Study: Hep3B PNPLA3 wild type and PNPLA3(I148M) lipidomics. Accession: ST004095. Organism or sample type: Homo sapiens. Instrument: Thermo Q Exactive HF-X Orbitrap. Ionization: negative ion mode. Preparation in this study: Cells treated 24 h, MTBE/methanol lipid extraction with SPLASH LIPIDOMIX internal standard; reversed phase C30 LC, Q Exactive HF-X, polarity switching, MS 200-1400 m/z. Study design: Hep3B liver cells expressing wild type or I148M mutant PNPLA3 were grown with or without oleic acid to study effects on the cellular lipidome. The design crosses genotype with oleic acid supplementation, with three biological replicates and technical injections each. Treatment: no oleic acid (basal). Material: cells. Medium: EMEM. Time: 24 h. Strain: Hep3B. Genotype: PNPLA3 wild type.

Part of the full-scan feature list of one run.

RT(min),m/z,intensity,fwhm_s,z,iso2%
12.07,778.6365,9.1e4,10,-,-
12.07,871.5516,8.3e4,17,-,-
12.07,886.5558,8.0e4,8,-,-
12.07,440.4189,7.9e4,25,-,-
12.07,920.5168,7.7e4,3,-,-
12.07,239.0922,5.9e4,29,-,-
12.09,867.5956,2.8e5,19,1,-
12.09,249.9779,1.4e5,60,-,-
12.09,482.3359,6.6e4,16,-,-
12.09,760.3931,6.4e4,7,-,-
12.09,313.2385,6.2e4,18,-,-
12.09,784.1240,5.1e4,3,-,-
12.10,796.5116,2.5e5,11,1,-
12.10,294.1792,8.3e4,27,-,-
12.10,831.6473,6.3e4,23,-,-
12.12,757.6468,3.2e5,10,1,-
12.12,848.5446,1.6e5,13,-,-
12.12,698.5139,7.7e4,11,-,-
12.13,626.5371,8.0e4,8,-,-
12.13,608.5071,7.5e4,6,-,-
12.13,787.5968,6.1e4,8,-,-
12.15,582.5528,1.2e5,4,-,-
12.15,782.4963,1.0e5,10,-,-
12.15,586.6291,9.4e4,6,-,-
12.15,582.2422,8.3e4,6,-,-
12.15,578.4354,7.5e4,6,-,-
12.15,1120.0213,6.9e4,3,-,-
12.15,536.5286,6.0e4,6,-,-
12.15,527.3375,5.3e4,5,-,-
12.16,697.4904,1.6e5,6,-,-
12.16,1498.0825,8.5e4,16,-,-
12.16,233.9303,8.0e4,22,-,-
12.16,742.6320,7.3e4,18,-,-
12.16,207.0883,5.6e4,18,-,-
12.16,299.2589,5.0e4,12,-,-
12.17,668.5473,3.8e5,9,1,-
12.17,1275.7936,1.9e5,6,1,28
12.17,481.3323,1.7e5,25,-,-
12.17,696.4880,1.6e5,9,-,-
12.17,846.5277,1.4e5,9,1,-
12.17,206.9722,1.2e5,56,-,-
12.17,1290.0348,9.3e4,4,-,-
12.17,621.5213,9.1e4,8,-,-
12.17,236.1052,7.5e4,36,-,-
12.17,806.5539,6.1e4,15,-,-
12.17,211.0972,5.7e4,11,-,-
12.17,845.5335,5.1e4,16,-,-
12.19,788.5898,1.3e5,6,-,-
12.19,888.4978,1.2e5,7,-,-
12.19,241.9959,8.6e4,15,-,-
12.19,882.4815,8.5e4,8,-,-
12.19,715.6121,8.3e4,21,-,-
12.19,859.5898,6.3e4,14,-,-
12.21,735.5196,2.8e5,8,1,-
12.21,248.9725,2.5e5,27,-,-
12.21,934.6473,1.7e5,7,1,-
12.21,681.6150,5.1e4,11,-,-
12.21,742.5862,5.0e4,9,-,-
12.21,215.1286,4.9e4,16,-,-
12.22,1122.7153,2.1e5,8,1,-
12.22,570.5102,1.7e5,7,1,-
12.22,242.9432,1.6e5,30,-,-
12.22,638.4980,1.0e5,7,-,-
12.22,737.6780,1.0e5,9,-,-
12.22,815.6481,4.8e4,9,-,-
12.22,311.2228,4.2e4,15,-,-
12.23,763.6018,1.5e5,18,-,-
12.23,805.6661,8.4e4,9,-,-
12.23,297.1529,6.6e4,19,-,-
12.23,795.5866,6.6e4,16,-,-
12.23,426.4034,6.4e4,11,-,-
12.23,280.9830,6.2e4,24,-,-
12.23,271.2279,4.2e4,20,-,-
12.25,761.5354,4.0e5,15,1,-
12.25,244.9852,1.2e5,60,-,-
12.25,1559.1109,4.2e4,7,-,-
12.26,902.5148,2.1e5,11,1,-
12.26,896.4993,1.7e5,10,1,-
12.26,970.5012,9.8e4,9,1,-
12.26,930.6231,6.6e4,14,1,-
12.26,509.4939,6.2e4,21,-,-
12.26,725.5122,5.9e4,3,-,-
12.26,596.5265,5.2e4,6,-,-
12.26,786.5684,4.5e4,11,-,-
12.28,794.6325,3.5e5,26,-,-
12.28,875.5657,3.3e5,11,1,-
12.28,880.5326,1.9e5,10,1,-
12.28,964.4847,7.0e4,10,1,-
12.28,243.1601,4.4e4,7,-,-
12.28,277.1444,4.0e4,11,-,-
12.29,825.6340,2.4e5,12,1,18
12.29,769.5737,1.2e5,10,-,-
12.29,952.5508,4.8e4,11,-,-
12.29,454.4347,4.8e4,16,-,-
12.29,1596.1192,4.1e4,8,-,-
12.31,1032.4728,5.2e4,10,-,-
12.32,300.0964,8.3e4,20,-,-
12.32,661.4818,7.7e4,8,-,-
12.32,886.5570,5.6e4,11,-,-
12.32,326.1875,4.0e4,8,-,-
12.34,299.9189,1.5e5,16,1,-
12.35,226.9781,1.9e5,12,-,-
12.35,271.0160,6.8e4,12,-,-
12.35,1233.7843,5.1e4,6,1,-
12.37,799.5501,3.6e5,8,1,-
12.37,1249.7778,8.1e4,5,1,-
12.38,212.9788,3.0e5,61,-,-
12.38,922.5793,2.3e5,12,1,17
12.38,249.9636,1.3e5,16,-,-
12.38,329.0325,9.0e4,18,-,-
12.38,310.9308,5.5e4,17,-,-
12.40,812.5817,3.2e5,8,-,-
12.40,795.6355,1.1e5,30,-,-
12.40,811.5796,1.1e5,22,-,-
12.40,724.5297,9.7e4,7,-,-
12.40,698.5133,8.1e4,7,-,-
12.40,960.6631,5.5e4,8,1,-
12.40,690.5076,5.4e4,12,1,-
12.40,965.5539,5.2e4,9,-,-
12.40,1275.7942,4.3e4,5,-,-
12.40,666.5095,4.3e4,9,-,-
12.41,425.4001,1.5e5,64,-,-
12.41,990.5662,6.5e4,11,-,-
12.41,898.5705,6.3e4,7,-,-
12.41,744.5977,6.1e4,13,-,-
12.41,407.1688,6.0e4,19,-,-
12.41,958.5342,4.9e4,10,-,-
12.42,713.5130,1.4e5,12,-,-
12.42,911.5734,1.3e5,5,-,-
12.42,763.5692,9.5e4,12,-,-
12.42,220.8771,5.9e4,25,-,-
12.44,1207.7672,1.9e5,5,1,-
12.44,1560.1791,6.6e4,4,-,-
12.44,598.4973,5.5e4,5,-,-
12.46,946.5801,2.3e5,4,-,-
12.46,562.5201,1.5e5,5,-,-
12.46,645.4498,7.6e4,12,-,-
12.47,914.5354,2.0e5,4,-,-
12.48,908.5203,3.1e5,7,-,-
12.48,772.2684,2.8e5,9,-,-
12.48,762.5670,2.6e5,11,-,-
12.48,1613.1581,2.3e5,3,1,87
12.48,948.5928,1.9e5,4,-,-
12.48,801.6136,1.9e5,7,-,-
12.50,1606.1232,3.3e5,8,-,-
12.50,784.9285,3.0e5,9,-,-
12.50,1501.1030,2.1e5,7,-,-
12.50,743.5352,1.8e5,5,-,-
12.53,302.8325,2.0e5,22,-,-
12.54,795.5545,3.3e5,16,1,-
12.54,1607.1292,2.7e5,6,-,-
12.56,1526.1143,3.6e5,9,-,-
12.56,1647.1438,3.1e5,7,1,-
12.57,935.5385,3.7e5,19,-,-
12.57,918.5554,3.0e5,16,-,-
12.58,812.2905,3.8e5,6,-,-
12.58,1524.1027,2.8e5,3,1,-
12.60,806.0135,4.1e5,10,-,-
12.60,1527.1187,3.1e5,9,-,-
12.60,201.4000,2.9e5,15,-,-
12.61,201.3945,3.5e5,16,-,-
12.63,1576.1340,3.9e5,7,1,-
12.64,747.5646,3.5e5,14,-,-
12.66,821.5676,4.1e5,16,-,-
12.66,797.9248,3.8e5,5,-,-
12.66,811.3125,3.7e5,7,-,-
12.66,809.5930,2.8e5,13,-,-
12.66,837.5517,2.6e5,9,-,-
12.66,302.8275,2.0e5,12,-,-
12.67,940.5512,2.6e5,18,-,-
12.70,831.0369,1.9e5,10,-,-
12.71,816.5754,2.7e5,14,-,-
12.71,888.5371,2.5e5,5,-,-
12.71,1658.1530,2.0e5,6,1,-
12.71,1564.0351,1.8e5,4,-,-
12.71,207.6529,1.5e5,13,-,-
12.73,1623.1419,2.3e5,8,-,-
12.73,804.7424,2.0e5,7,-,-
12.74,649.5148,3.1e5,11,-,-
12.74,960.5512,1.9e5,15,-,-
12.74,439.4151,1.9e5,6,-,-
12.74,207.6483,1.6e5,19,-,-
12.76,803.6197,3.3e5,12,-,-
12.76,888.5766,2.9e5,10,-,-
12.77,804.1444,3.7e5,11,-,-
12.77,1233.7821,1.9e5,4,-,-
12.77,652.5151,1.4e5,4,-,-
12.77,710.9346,1.4e5,10,-,-
12.79,803.5659,1.9e5,15,-,-
12.79,722.1470,1.8e5,12,-,-
12.79,281.2491,1.4e5,11,-,-
12.80,1450.0827,1.9e5,10,-,-
12.80,1624.1464,1.7e5,7,-,-
12.82,846.4809,2.3e5,11,1,-
12.82,1571.1079,2.0e5,8,1,-
12.82,710.9683,1.7e5,12,-,-
12.82,852.4989,1.4e5,6,-,-
12.83,716.8735,2.9e5,6,-,-
12.83,860.5920,2.8e5,10,1,-
12.84,249.9781,1.0e5,5,-,-
12.86,742.6006,3.8e5,9,-,-
12.88,748.4691,2.4e5,7,-,-
12.88,736.6801,2.1e5,7,-,-
12.88,1570.1033,1.7e5,9,-,-
12.88,805.1544,1.1e5,4,-,-
12.89,742.1602,2.1e5,6,-,-
12.89,1614.1664,2.1e5,12,1,-
12.89,878.5133,1.9e5,7,-,-
12.89,800.5458,1.8e5,11,1,-
12.90,1075.8829,3.0e5,3,-,-
12.90,872.4978,3.0e5,10,1,-
12.90,866.5806,2.3e5,17,-,-
12.90,1555.1407,1.7e5,6,-,-
12.90,794.6308,1.6e5,10,-,-
12.90,1640.1829,1.6e5,13,-,-
12.90,826.5017,1.5e5,6,-,-
12.90,242.9433,1.1e5,6,-,-
12.92,425.4001,1.4e5,9,-,-
12.93,1175.2894,1.6e5,4,-,-
12.93,214.1347,1.5e5,10,-,-
12.95,860.5435,3.2e5,5,1,-
12.95,923.5840,2.5e5,11,-,-
12.96,862.5602,3.1e5,8,-,-
12.98,701.5834,2.0e5,14,-,-
12.98,727.6485,1.1e5,6,-,-
13.01,1562.1077,2.8e5,11,-,-
13.02,773.7736,4.0e5,8,-,-
13.02,760.3538,3.3e5,9,-,-
13.02,772.8014,3.2e5,9,-,-
13.02,829.5365,2.6e5,7,-,-
13.02,302.8323,2.2e5,13,-,-
13.02,481.3324,1.7e5,28,-,-
13.03,761.3869,3.5e5,9,-,-
13.03,747.6172,3.3e5,14,-,-
13.03,1097.8610,2.8e5,12,-,-
13.03,1500.0998,2.1e5,9,1,-
13.03,325.1841,2.0e5,15,-,-
13.05,303.2329,3.7e5,6,-,-
13.05,582.5294,3.1e5,18,-,-
13.06,473.2823,1.7e5,34,-,-
13.06,768.9373,1.6e5,8,-,-
13.09,964.4871,1.6e5,6,-,-
13.09,483.4419,1.1e5,20,-,-
13.09,776.5946,1.1e5,4,-,-
13.11,652.5124,2.4e5,7,-,-
13.11,719.5350,1.1e5,4,-,-
13.11,1580.1574,9.6e4,7,-,-
13.12,664.5158,1.9e5,6,-,-
13.12,784.5113,1.7e5,6,-,-
13.12,578.5158,1.1e5,4,-,-
13.12,922.5141,1.0e5,4,-,-
13.12,1555.1461,8.8e4,10,-,-
13.12,716.5616,6.9e4,10,-,-
13.14,846.5485,1.2e5,14,-,-
13.14,838.5979,7.7e4,17,-,-
13.14,397.3686,5.9e4,36,-,-
13.14,496.4816,4.9e4,6,-,-
13.14,201.1489,4.5e4,6,-,-
13.15,1327.8102,2.0e5,6,1,-
13.15,934.5340,1.4e5,11,-,-
13.15,804.6645,1.4e5,15,-,-
13.15,811.2711,6.2e4,6,-,-
13.15,313.2385,5.7e4,13,-,-
13.17,827.5652,2.2e5,11,-,-
13.17,874.5704,1.2e5,11,-,-
13.17,866.5821,9.8e4,11,-,-
13.17,1140.7258,9.4e4,7,-,-
13.17,827.6287,8.8e4,7,-,-
13.17,821.5664,8.7e4,18,-,-
13.20,704.5242,2.1e5,10,1,-
13.20,960.5505,1.5e5,19,-,-
13.20,760.5148,1.1e5,40,-,-
13.20,1617.1852,8.4e4,17,-,-
13.20,837.6135,7.2e4,16,-,-
13.21,940.5505,1.5e5,33,-,-
13.21,1590.1667,1.2e5,17,1,51
13.21,1028.5373,6.9e4,22,-,-
13.21,914.5521,5.3e4,17,-,-
13.21,207.8992,4.0e4,14,-,-
13.22,966.5663,1.9e5,26,-,-
13.22,786.5280,1.0e5,18,-,-
13.22,1512.0943,9.1e4,10,-,-
13.22,1034.5535,6.9e4,25,-,-
13.22,804.1464,5.3e4,17,-,-
13.24,425.4002,1.3e5,38,-,-
13.24,834.6022,1.2e5,18,-,-
13.24,727.6476,8.6e4,18,-,-
13.24,796.5901,7.3e4,6,-,-
13.24,1045.8584,6.3e4,14,-,-
13.24,302.8320,5.6e4,7,-,-
13.24,207.6531,5.1e4,18,-,-
13.25,872.4976,3.2e5,9,-,-
13.25,771.5728,2.0e5,23,1,-
13.25,856.5282,1.7e5,13,1,-
13.25,830.5000,1.4e5,19,-,-
13.25,214.4364,1.2e5,8,-,-
13.25,1570.1042,8.7e4,8,-,-
13.25,944.5725,7.6e4,15,-,-
13.25,947.5040,7.3e4,5,-,-
13.25,1509.0717,7.3e4,6,-,-
13.25,242.1759,6.3e4,17,-,-
13.25,207.6483,5.5e4,20,-,-
13.25,462.3225,5.4e4,16,-,-
13.27,878.5139,3.7e5,10,1,-
13.27,1502.1170,2.0e5,9,1,39
13.27,1379.8414,2.0e5,9,1,38
13.27,843.5423,1.4e5,14,1,-
13.27,732.5497,1.4e5,12,-,-
13.27,742.9053,1.4e5,8,1,-
13.27,1510.0823,1.4e5,9,-,-
13.27,1597.1199,6.9e4,10,-,-
13.27,645.1505,4.1e4,12,-,-
13.28,1529.1344,2.8e5,9,1,17
13.28,1486.0845,2.7e5,5,1,54
13.28,854.6443,1.5e5,17,-,-
13.28,742.1548,1.1e5,8,2,-
13.28,826.5016,1.1e5,9,-,-
13.28,830.1415,5.4e4,21,-,-
13.28,1533.0864,5.2e4,5,-,-
13.28,737.6710,5.0e4,13,-,-
13.28,248.9529,4.3e4,7,-,-
13.28,311.2227,4.0e4,16,-,-
13.30,873.5002,1.6e5,10,1,-
13.30,940.4862,1.3e5,11,-,-
13.30,1508.0668,1.1e5,5,-,-
13.30,748.4707,1.1e5,9,-,-
13.30,736.6791,9.8e4,9,-,-
13.30,946.5015,9.1e4,11,-,-
13.30,961.5530,8.1e4,17,-,-
13.30,924.5112,6.6e4,9,-,-
13.30,537.5252,5.7e4,21,-,-
13.30,297.2434,5.4e4,14,-,-
13.30,271.2280,5.1e4,11,-,-
13.30,749.4902,4.6e4,6,-,-
13.31,1192.7569,2.5e5,7,1,19
13.31,1221.7835,8.2e4,10,1,-
13.31,830.6645,7.9e4,12,-,-
13.31,210.9686,5.8e4,5,-,-
13.31,211.0972,5.3e4,10,-,-
13.31,823.6576,4.4e4,9,-,-
13.31,797.9655,4.2e4,7,-,-
13.33,817.5765,6.7e4,7,-,-
13.33,839.6047,4.3e4,8,-,-
13.33,212.9987,4.1e4,10,-,-
13.34,801.5720,3.4e5,15,-,-
13.34,915.5980,3.2e5,7,1,14
13.34,853.6446,2.7e5,17,-,-
13.34,736.5850,9.4e4,13,-,-
13.34,800.5589,6.3e4,9,-,-
13.34,702.5876,5.7e4,50,-,-
13.34,243.1600,4.4e4,12,-,-
13.34,426.4037,4.3e4,19,-,-
13.34,982.5383,4.2e4,9,-,-
13.35,212.9788,2.8e5,291,-,-
13.35,803.5681,2.0e5,39,-,-
13.35,901.5835,7.2e4,5,-,-
13.35,1017.8386,5.5e4,11,-,-
13.35,719.5370,4.7e4,8,-,-
13.35,528.4701,4.4e4,20,-,-
13.35,841.6264,4.3e4,6,-,-
13.37,957.5691,4.0e5,6,1,17
13.37,811.5797,1.3e5,12,-,-
13.37,763.6047,1.0e5,7,-,-
13.37,1025.5576,9.7e4,6,-,-
13.37,622.5414,8.4e4,6,-,-
13.37,715.6132,7.2e4,19,-,-
13.37,690.5300,5.6e4,5,-,-
13.37,315.2540,4.9e4,13,-,-
13.38,842.5920,1.7e5,19,1,-
13.38,777.6368,1.2e5,5,-,-
13.38,863.6021,5.9e4,15,-,-
13.38,1019.5385,5.8e4,7,-,-
13.38,455.4108,4.9e4,17,-,-
13.38,1676.1790,4.7e4,3,-,-
13.38,595.3254,4.4e4,8,-,-
13.40,1345.7960,1.0e5,6,1,48
13.40,903.5971,6.0e4,10,-,-
13.40,657.4744,5.6e4,11,-,-
13.40,239.0922,5.2e4,56,-,-
13.40,474.2860,4.6e4,10,-,-
13.40,314.1123,4.1e4,15,-,-
13.41,822.5277,1.2e5,6,1,-
13.41,873.6700,7.8e4,11,1,-
13.41,812.5863,6.6e4,16,-,-
13.41,825.6344,5.0e4,20,-,-
13.43,877.5818,1.8e5,11,1,26
13.43,967.5692,1.0e5,25,1,-
13.43,842.5321,8.9e4,6,-,-
13.43,941.5550,7.2e4,27,-,-
13.44,862.5979,1.1e5,16,-,-
13.44,697.4699,5.5e4,8,-,-
13.46,1150.7470,2.4e5,8,1,33
13.46,815.6328,6.8e4,5,1,-
13.47,1353.8250,2.7e5,8,1,35
13.47,629.4813,7.8e4,6,-,-
13.49,751.5354,4.5e4,22,-,-
13.50,1030.7050,1.4e5,7,1,22
13.53,1454.8740,7.2e4,8,1,-
13.53,928.5514,4.2e4,6,-,-
13.55,704.5236,1.8e5,8,1,-
